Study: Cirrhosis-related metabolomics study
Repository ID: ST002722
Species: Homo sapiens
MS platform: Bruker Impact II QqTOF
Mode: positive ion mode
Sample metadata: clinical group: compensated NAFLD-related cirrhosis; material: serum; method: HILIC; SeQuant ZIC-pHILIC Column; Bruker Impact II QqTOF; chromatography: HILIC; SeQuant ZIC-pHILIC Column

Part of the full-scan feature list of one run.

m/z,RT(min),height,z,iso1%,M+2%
221.086,11.86,5.0e2,-,-,-
496.338,11.86,4.2e2,-,-,-
129.065,11.87,4.9e2,-,-,-
247.210,11.89,6.9e2,-,-,-
81.031,11.93,5.1e2,-,-,-
212.094,11.93,4.1e2,-,-,-
159.049,12.05,7.8e2,-,-,-
112.087,12.08,5.0e2,-,-,-
141.038,12.10,6.0e2,-,-,-
263.014,12.13,8.8e2,-,-,-
151.983,12.13,3.7e2,-,-,-
125.070,12.14,6.1e2,-,-,-
311.146,12.16,1.7e3,-,-,-
129.065,12.16,6.5e2,-,-,-
102.128,12.22,6.3e2,-,-,-
298.052,12.22,5.0e2,-,-,-
333.128,12.24,1.1e3,-,-,-
125.070,12.24,5.8e2,-,-,-
200.040,12.25,8.8e2,-,-,-
158.080,12.29,5.5e2,-,-,-
247.211,12.36,5.2e2,-,-,-
315.234,12.36,5.0e2,-,-,-
272.017,12.40,6.1e2,-,-,-
116.985,12.40,4.8e2,-,-,-
83.022,12.43,1.0e3,-,-,-
158.081,12.53,8.9e2,-,-,-
111.074,12.53,7.4e2,-,-,-
333.128,12.55,1.0e3,-,-,-
129.065,12.57,5.9e2,-,-,-
119.089,12.60,5.9e2,-,-,-
272.018,12.63,5.1e2,-,-,-
108.056,12.67,2.1e3,-,-,-
496.339,12.70,1.0e3,-,-,-
212.095,12.71,8.3e2,-,-,-
246.206,12.74,2.4e3,-,-,-
135.023,12.74,1.1e3,-,-,-
593.004,12.79,2.4e3,-,-,-
248.021,12.79,2.3e3,-,-,-
478.010,12.79,1.7e3,-,-,-
707.998,12.79,1.4e3,-,-,-
